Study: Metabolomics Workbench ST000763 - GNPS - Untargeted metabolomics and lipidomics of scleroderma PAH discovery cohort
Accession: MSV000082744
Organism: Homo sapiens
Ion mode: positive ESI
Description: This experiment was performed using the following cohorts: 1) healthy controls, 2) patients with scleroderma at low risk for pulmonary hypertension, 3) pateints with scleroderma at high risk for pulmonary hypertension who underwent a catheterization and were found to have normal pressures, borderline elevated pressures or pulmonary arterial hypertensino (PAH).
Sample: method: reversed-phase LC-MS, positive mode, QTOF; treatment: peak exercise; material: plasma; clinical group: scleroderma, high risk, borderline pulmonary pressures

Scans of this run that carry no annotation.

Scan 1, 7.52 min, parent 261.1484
tall (>50%): m/z 98.977
medium (15-50%): m/z 99.980; 140.004; 141.006; 159.031; 159.974; 160.009; 160.039; 244.121
short (<15%): m/z 88.114; 143.055; 158.999; 160.002; 226.105

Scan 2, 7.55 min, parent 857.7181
tall (>50%): m/z 799.659
short (<15%): m/z 184.073; 194.117; 195.121; 685.447; 754.554; 792.546; 797.599; 797.655; 798.620; 809.659; 827.604; 835.657; 846.639

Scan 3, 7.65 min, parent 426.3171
tall (>50%): m/z 426.319
short (<15%): m/z 86.100; 88.114; 118.919; 136.929; 162.948; 184.069; 222.019; 264.268; 343.205; 384.188; 404.316; 411.316; 417.313

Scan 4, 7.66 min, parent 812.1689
tall (>50%): m/z 184.073; 787.661; 788.669; 809.652; 810.653; 812.157
medium (15-50%): m/z 628.588; 750.571; 751.578; 752.581; 776.585
short (<15%): m/z 627.591; 753.574; 777.594

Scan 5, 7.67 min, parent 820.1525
tall (>50%): m/z 820.149
short (<15%): m/z 184.072; 429.233; 604.602; 605.601; 606.598; 612.608; 613.613; 630.616; 636.621; 637.625; 760.596; 761.641; 790.615

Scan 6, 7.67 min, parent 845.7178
tall (>50%): m/z 787.666
medium (15-50%): m/z 184.074; 845.713

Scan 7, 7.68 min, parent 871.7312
tall (>50%): m/z 813.682
medium (15-50%): m/z 871.730
short (<15%): m/z 184.073; 811.656; 812.558

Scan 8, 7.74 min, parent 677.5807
tall (>50%): m/z 677.578
medium (15-50%): m/z 59.063; 579.527
short (<15%): m/z 102.129; 287.200; 617.190

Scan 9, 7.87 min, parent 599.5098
tall (>50%): m/z 599.508
medium (15-50%): m/z 59.063
short (<15%): m/z 209.080; 231.103; 413.271; 564.509

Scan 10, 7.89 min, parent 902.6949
tall (>50%): m/z 902.687
medium (15-50%): m/z 801.680
short (<15%): m/z 184.073; 640.603; 764.588; 802.676; 815.679; 815.716; 823.667; 840.636; 844.669; 844.699

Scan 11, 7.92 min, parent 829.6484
tall (>50%): m/z 184.073; 823.662
medium (15-50%): m/z 640.602; 764.592; 773.528
short (<15%): m/z 185.077; 186.078; 649.626; 667.637; 766.652; 776.591; 786.544; 812.488; 824.675

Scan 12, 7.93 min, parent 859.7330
tall (>50%): m/z 801.679
medium (15-50%): m/z 184.074
short (<15%): m/z 758.563; 772.619; 796.657; 799.636; 809.659; 823.660; 824.665
